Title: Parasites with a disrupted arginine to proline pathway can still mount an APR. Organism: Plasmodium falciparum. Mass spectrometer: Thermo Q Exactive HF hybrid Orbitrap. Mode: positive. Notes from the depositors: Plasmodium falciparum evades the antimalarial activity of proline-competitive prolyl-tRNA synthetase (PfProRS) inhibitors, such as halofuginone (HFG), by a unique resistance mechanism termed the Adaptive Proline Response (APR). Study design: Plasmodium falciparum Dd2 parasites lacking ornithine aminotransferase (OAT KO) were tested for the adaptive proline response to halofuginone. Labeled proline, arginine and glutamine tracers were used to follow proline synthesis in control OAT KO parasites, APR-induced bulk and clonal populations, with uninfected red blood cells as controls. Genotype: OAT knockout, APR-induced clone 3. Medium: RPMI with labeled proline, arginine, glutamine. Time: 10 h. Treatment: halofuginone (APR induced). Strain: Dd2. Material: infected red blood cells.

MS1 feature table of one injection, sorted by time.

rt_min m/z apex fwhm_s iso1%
3.73 74.096 6.4e5 4 -
3.73 153.077 5.0e5 3 -
3.75 102.128 9.2e5 6 -
3.75 158.027 8.1e5 2 -
3.76 196.170 2.6e6 3 -
3.76 100.076 2.7e6 2 -
3.76 250.987 1.6e6 3 -
3.76 115.095 2.4e6 4 -
3.76 158.027 9.5e5 1 -
3.76 674.197 6.8e5 23 64
3.79 153.077 4.8e5 2 -
3.79 250.987 1.7e6 3 -
3.79 74.096 5.9e5 2 -
3.80 158.027 8.9e5 2 -
3.81 673.695 8.0e5 24 -
3.82 100.076 2.8e6 2 -
3.82 74.096 4.9e5 2 -
3.82 198.185 3.5e6 3 -
3.82 195.088 1.4e6 2 -
3.83 100.076 2.8e6 4 -
3.83 195.088 1.5e6 3 -
3.84 250.987 1.5e6 2 -
3.84 115.095 8.3e5 3 -
3.86 198.185 3.3e6 3 -
3.86 125.090 1.4e6 9 -
3.87 158.027 8.2e5 2 -
3.87 118.065 4.2e5 2 -
3.87 668.147 2.2e6 8 36
3.87 153.077 5.1e5 27 -
3.88 721.150 1.6e6 8 39
3.88 74.096 4.4e5 5 -
3.89 125.091 1.4e6 1 -
3.90 100.076 2.7e6 2 -
3.90 158.027 8.8e5 1 -
3.92 100.076 3.0e6 2 -
3.93 195.088 1.5e6 2 -
3.93 198.185 3.5e6 32 -
3.93 102.128 7.3e5 20 -
3.93 74.096 5.2e5 20 -
3.94 196.170 2.6e6 6 -
3.94 123.056 1.9e6 10 1
3.94 685.174 4.7e5 6 41
3.94 632.171 6.3e5 6 41
3.94 151.096 4.4e5 2 -
3.94 118.065 4.2e5 4 -
3.95 114.092 2.6e6 7 -
3.95 158.027 8.8e5 4 -
3.96 100.076 2.8e6 10 -
3.97 719.135 1.6e6 8 38
3.97 151.096 6.2e5 1 -
3.97 118.065 4.2e5 1 -
3.99 702.108 5.6e5 8 37
3.99 692.228 4.6e5 6 48
3.99 722.135 4.1e5 8 -
4.00 118.065 4.2e5 5 -
4.01 666.132 2.2e6 9 42
4.01 151.096 8.9e5 3 8
4.04 250.988 1.5e6 10 -
4.04 195.088 1.4e6 4 -
4.06 250.988 1.6e6 6 -
4.06 123.056 4.6e5 2 -
4.07 151.096 9.7e5 3 -
4.08 195.088 1.3e6 19 -
4.08 158.027 1.1e6 2 -
4.09 151.096 9.5e5 1 -
4.11 151.096 9.6e5 2 -
4.13 151.096 8.8e5 2 -
4.13 158.027 7.1e5 1 -
4.14 279.093 1.2e6 38 -
4.14 151.096 8.4e5 2 -
4.15 100.076 2.6e6 3 -
4.15 158.027 8.4e5 2 -
4.16 250.988 1.6e6 4 -
4.16 179.041 4.5e5 17 -
4.16 130.159 3.8e5 12 -
4.17 100.076 2.5e6 3 -
4.19 118.065 4.2e5 3 -
4.22 141.000 4.0e5 3 -
4.23 125.091 1.2e6 1 4
4.23 671.159 6.4e5 7 -
4.23 177.043 5.5e5 14 -
4.23 139.050 4.8e5 9 -
4.24 130.159 5.7e5 5 -
4.25 158.027 1.1e6 2 -
4.25 141.000 3.9e5 2 -
4.26 655.135 3.8e5 7 -
4.26 74.096 3.8e5 2 -
4.27 618.155 1.3e6 6 37
4.27 102.128 5.1e5 4 -
4.27 114.091 5.0e5 12 -
4.27 118.065 4.7e5 4 -
4.27 654.132 9.7e5 7 -
4.27 718.167 7.2e5 4 -
4.27 130.159 6.6e5 2 -
4.28 158.027 9.0e5 1 -
4.29 664.161 2.6e6 5 39
4.29 717.164 1.6e6 5 -
4.29 250.988 1.4e6 3 -
4.29 700.137 9.8e5 5 37
4.29 195.123 6.2e5 2 -
4.29 719.159 4.9e5 5 41
4.30 141.000 3.7e5 1 -
4.32 158.027 1.1e6 4 -
4.32 130.159 8.5e5 3 -
4.32 74.096 4.1e5 3 5
4.33 100.076 2.5e6 2 -
4.33 195.123 1.2e6 2 -
4.34 250.988 1.2e6 1 -
4.34 199.189 4.6e5 4 7
4.34 216.085 6.8e5 38 -
4.35 158.027 1.3e6 1 -
4.35 195.123 1.4e6 1 -
4.35 141.000 4.9e5 3 -
4.36 177.043 5.8e5 8 -
4.36 199.189 4.6e5 4 -
4.36 100.076 2.4e6 4 -
4.36 141.000 4.6e5 3 -
4.37 195.123 1.5e6 1 -
4.37 130.159 9.9e5 3 -
4.38 703.184 1.0e6 4 44
4.38 650.181 2.1e6 4 38
4.39 195.123 1.7e6 2 9
4.39 250.987 1.3e6 2 -
4.41 118.065 5.8e5 8 -
4.43 158.027 1.7e6 6 -
4.43 216.085 8.9e5 7 -
4.43 141.000 6.1e5 3 -
4.43 118.065 5.8e5 1 -
4.44 298.096 9.8e5 7 14
4.44 250.987 1.3e6 8 -
4.44 314.091 6.5e5 7 14
4.44 179.040 5.9e5 23 -
4.46 118.065 6.8e5 3 -
4.46 198.185 3.1e6 2 -
4.47 130.159 1.7e6 6 -
4.47 158.027 1.5e6 3 -
4.48 198.185 3.3e6 1 -
4.48 100.076 2.6e6 4 -
4.50 102.128 5.1e5 4 -
4.50 118.065 7.0e5 1 -
4.51 198.185 3.4e6 8 -
4.51 100.076 2.6e6 4 -
4.54 158.027 1.6e6 3 -
4.54 199.189 4.6e5 33 -
4.54 196.170 2.3e6 4 -
4.54 216.085 1.1e6 5 11
4.54 118.065 7.5e5 4 -
4.55 216.085 1.0e6 1 -
4.56 130.159 2.5e6 3 -
4.56 141.000 6.2e5 7 -
4.56 265.003 6.9e5 70 -
4.56 102.128 5.6e5 6 -
4.58 186.216 4.0e5 4 -
4.59 250.988 1.3e6 4 -
4.59 195.088 6.9e5 18 -
4.60 196.170 2.3e6 4 -
4.61 141.000 7.5e5 3 -
4.62 130.159 3.0e6 4 -
4.62 250.988 1.2e6 26 -
4.62 102.128 5.4e5 2 -
4.63 198.185 3.3e6 7 -
4.63 118.065 9.3e5 5 -
4.63 125.090 8.7e5 3 -
4.64 100.076 2.6e6 3 -
4.64 196.170 2.3e6 7 -
4.64 216.085 1.2e6 8 -
4.64 141.000 6.8e5 2 -
4.64 158.027 2.1e6 2 -
4.65 130.159 3.4e6 2 -
4.65 550.629 5.9e5 3 35
4.65 186.217 4.8e5 6 -
4.68 100.076 2.5e6 2 -
4.69 74.096 4.1e5 6 -
4.69 186.217 6.6e5 8 -
4.69 102.128 6.0e5 5 -
4.70 118.065 8.7e5 5 11
4.71 100.076 2.4e6 1 -
4.71 139.050 5.5e5 5 -
4.72 601.519 5.6e5 4 47
4.73 196.170 2.2e6 2 -
4.73 216.085 1.1e6 2 -
4.74 118.065 8.7e5 2 10
4.74 603.535 7.8e5 5 47
4.75 158.027 2.0e6 3 -
4.76 575.503 4.1e5 5 49
4.77 74.096 4.0e5 10 -
4.77 158.027 1.9e6 3 8
4.77 186.217 9.2e5 7 -
4.77 326.378 6.6e5 3 28
4.78 577.519 7.2e5 5 40
4.78 141.000 6.5e5 1 -
4.79 198.185 3.1e6 6 -
4.79 196.170 2.1e6 3 -
4.79 242.284 1.8e6 2 17
4.79 360.362 5.0e5 3 24
4.79 298.346 9.3e5 3 21
4.81 186.217 9.3e5 6 -
4.81 102.128 5.8e5 7 10
4.81 286.274 5.9e5 13 -
4.81 332.331 3.1e6 2 26
4.81 316.284 3.9e5 15 -
4.82 270.315 5.5e5 3 21
4.83 158.027 2.6e6 2 -
4.83 141.000 8.9e5 3 -
4.83 100.076 2.4e6 1 -
4.84 118.065 8.1e5 4 -
4.84 358.331 4.9e5 12 -
4.84 304.299 3.0e6 3 24
4.85 141.000 7.1e5 3 -
4.85 331.303 4.2e5 9 12
4.86 202.217 2.8e6 8 -
4.87 239.149 7.3e5 9 -
4.87 330.300 1.8e6 12 -
4.87 272.294 7.8e5 5 18
4.87 187.219 7.3e5 4 15
4.87 203.220 4.0e5 7 -
4.88 300.289 2.6e6 2 20
4.88 100.076 2.4e6 1 -
4.89 102.128 4.7e5 5 -
4.89 100.076 2.3e6 1 -
4.89 304.284 8.0e5 10 17
4.90 158.027 2.0e6 4 -
4.90 216.085 1.0e6 2 -
4.90 187.144 8.9e5 14 -
4.90 332.315 4.0e5 12 -
4.90 196.170 2.1e6 4 -
4.90 118.065 7.4e5 1 -
4.90 358.367 4.6e5 3 21
4.90 187.228 3.8e5 2 -
4.91 144.982 9.0e5 15 -
4.91 186.218 5.3e5 1 -
4.91 146.980 5.1e5 11 -
4.92 244.263 2.8e6 9 16
4.92 187.144 1.0e6 2 11
4.92 182.190 4.8e5 6 -
4.92 145.097 4.8e5 13 8
4.92 216.085 1.0e6 2 -
4.92 118.065 6.8e5 1 -
4.92 501.054 6.6e5 60 -
4.92 284.331 4.5e5 8 -
4.92 72.071 4.5e5 8 -
4.93 497.060 6.4e5 60 -
4.94 108.081 3.7e5 3 -
4.94 131.162 7.9e5 1 -
4.94 118.065 6.2e5 1 -
4.94 141.000 6.0e5 3 -
4.95 182.190 5.7e5 3 15
4.95 137.046 1.2e6 2 -
4.95 131.162 7.8e5 2 -
4.95 102.128 6.2e5 5 -
4.95 74.096 4.9e5 3 -
4.96 499.057 9.1e5 60 -
4.97 100.076 2.4e6 5 -
4.97 196.170 2.0e6 10 -
4.97 118.065 6.9e5 7 -
4.97 144.982 1.6e6 2 5
4.97 177.043 6.3e5 10 -
4.98 179.041 6.4e5 30 -
4.98 158.096 4.4e5 3 10
4.99 141.000 6.0e5 2 -
5.00 100.076 2.2e6 3 -
5.00 187.225 1.4e6 5 -
5.00 165.113 5.5e5 4 -
5.01 143.118 6.2e5 2 -
5.01 74.096 5.0e5 6 -
5.02 102.128 7.1e5 2 -
5.02 177.043 6.2e5 4 -
5.02 187.144 6.9e5 2 -
5.04 100.076 2.1e6 2 -
5.06 165.113 8.2e5 5 -
5.06 177.043 6.3e5 2 -
5.06 118.065 5.1e5 2 -
5.07 141.000 5.4e5 1 -
5.08 143.118 1.4e6 4 -
5.08 102.128 6.9e5 6 -
5.09 179.041 6.7e5 3 -
5.11 177.043 7.2e5 2 -
5.11 179.041 6.8e5 2 -
5.11 250.988 6.1e5 9 -
5.11 196.170 1.8e6 8 -
5.11 165.113 9.6e5 3 10
5.12 158.027 1.2e6 3 -
5.12 177.043 7.5e5 1 -
5.12 122.097 7.3e5 5 -
5.13 143.118 1.7e6 7 -
5.13 130.159 4.0e5 5 -
5.13 118.065 5.6e5 4 -
5.13 141.000 4.2e5 1 -
5.14 100.076 1.8e6 1 -
5.14 165.113 9.8e5 2 -
5.15 102.128 7.2e5 2 -
5.15 108.081 4.2e5 10 -
5.16 141.000 4.5e5 2 -
5.16 165.113 9.9e5 4 -
5.16 177.043 6.9e5 2 -
5.17 338.050 2.1e6 24 -
5.17 100.076 1.9e6 2 -
5.17 340.047 1.7e6 24 -
5.17 444.056 1.2e6 67 -
5.17 336.053 1.2e6 23 -
5.17 342.044 7.2e5 24 -
5.17 285.047 7.0e5 34 -
5.17 709.072 6.3e5 23 -
5.17 391.053 5.3e5 30 -
5.17 393.050 5.0e5 25 -
5.17 287.044 4.6e5 63 -
5.17 283.049 4.2e5 60 -
5.18 713.066 1.4e6 59 -
5.18 446.053 1.3e6 25 -
5.18 711.069 1.2e6 25 -
5.18 715.063 1.1e6 25 8
5.18 448.050 8.9e5 24 -
5.18 442.059 4.5e5 25 -
5.21 692.521 6.0e5 4 39
5.21 101.071 5.2e5 26 5
5.22 749.531 6.5e5 3 47
5.22 449.148 4.3e5 3 24
5.22 261.037 3.8e5 2 -
5.22 788.542 3.8e5 3 43
5.23 575.503 3.2e6 3 41
5.23 599.503 1.7e6 3 43
5.23 766.558 1.5e6 3 42
5.23 792.574 1.2e6 3 44
5.23 627.534 8.6e5 3 41
5.23 625.518 7.9e5 3 47
5.23 790.558 7.8e5 3 44
5.23 339.289 7.8e5 3 23
5.23 573.487 7.7e5 3 38
5.23 775.547 6.1e5 3 46
5.23 764.542 6.1e5 3 39
5.23 549.488 5.8e5 3 38
5.23 591.534 5.4e5 3 37
5.23 467.373 5.0e5 3 30
5.23 493.388 4.8e5 3 36
5.23 141.000 4.7e5 4 -
5.23 794.591 4.0e5 3 46
5.23 466.175 3.7e5 3 22
5.23 118.065 5.3e5 3 -
5.24 172.133 4.1e5 2 -
5.24 137.046 8.5e5 5 -
5.24 102.128 5.4e5 4 -
5.25 250.987 8.8e5 4 -
5.25 172.133 4.9e5 1 -
5.26 158.027 1.5e6 4 -
5.26 141.000 5.3e5 2 -
5.26 100.076 2.7e6 3 -
5.27 283.175 3.8e5 6 14
5.27 137.046 7.2e5 9 -
5.27 300.201 5.4e5 6 -
5.28 158.027 1.6e6 1 -
5.28 198.185 3.2e6 26 -
5.28 216.085 9.3e5 2 -
5.28 195.088 7.1e5 3 -
5.29 250.987 1.1e6 3 -
5.29 616.176 4.6e5 37 -
5.30 165.113 4.7e5 20 -
5.31 195.088 8.9e5 2 -
5.31 216.085 8.3e5 2 -
5.34 186.222 1.3e6 2 -
5.34 118.065 6.6e5 8 -
5.34 176.961 4.1e5 5 -
5.35 279.093 1.1e6 2 -
5.35 172.133 5.3e5 6 -
5.36 158.027 1.6e6 6 -
5.36 144.982 5.2e5 1 -
5.37 269.976 5.0e5 14 -
5.39 216.085 1.0e6 4 -
5.39 118.065 6.9e5 5 -
5.41 196.170 2.8e6 13 -
5.41 250.987 1.6e6 7 -
5.41 279.093 1.3e6 4 -
5.41 102.128 8.2e5 12 -
5.44 100.076 2.8e6 2 -
5.44 195.088 1.1e6 8 -
5.44 250.988 1.9e6 3 -
5.44 279.093 1.2e6 6 20
5.45 100.076 2.7e6 1 -
5.45 158.027 1.7e6 6 -
5.46 74.096 1.6e6 15 -
5.46 102.128 7.8e5 7 -
5.47 216.085 1.1e6 3 -
5.48 158.027 1.7e6 4 -
5.48 141.000 6.3e5 20 -
5.50 74.096 1.4e6 13 -
5.50 80.948 4.3e5 18 -
5.51 100.076 2.9e6 1 -
5.51 195.088 1.1e6 6 -
5.52 196.170 2.9e6 6 13
5.52 250.988 2.1e6 4 2
5.52 172.133 1.0e6 11 -
5.52 296.045 6.3e5 7 4
5.53 100.076 3.2e6 6 -
5.53 158.027 1.6e6 1 -
5.53 152.057 8.7e5 3 -
5.55 152.057 3.3e6 1 -
5.55 100.076 2.8e6 3 -
5.56 776.558 1.2e6 3 48
5.56 774.541 7.1e5 3 51
5.56 750.542 2.6e6 4 48
5.56 780.589 1.7e6 3 50
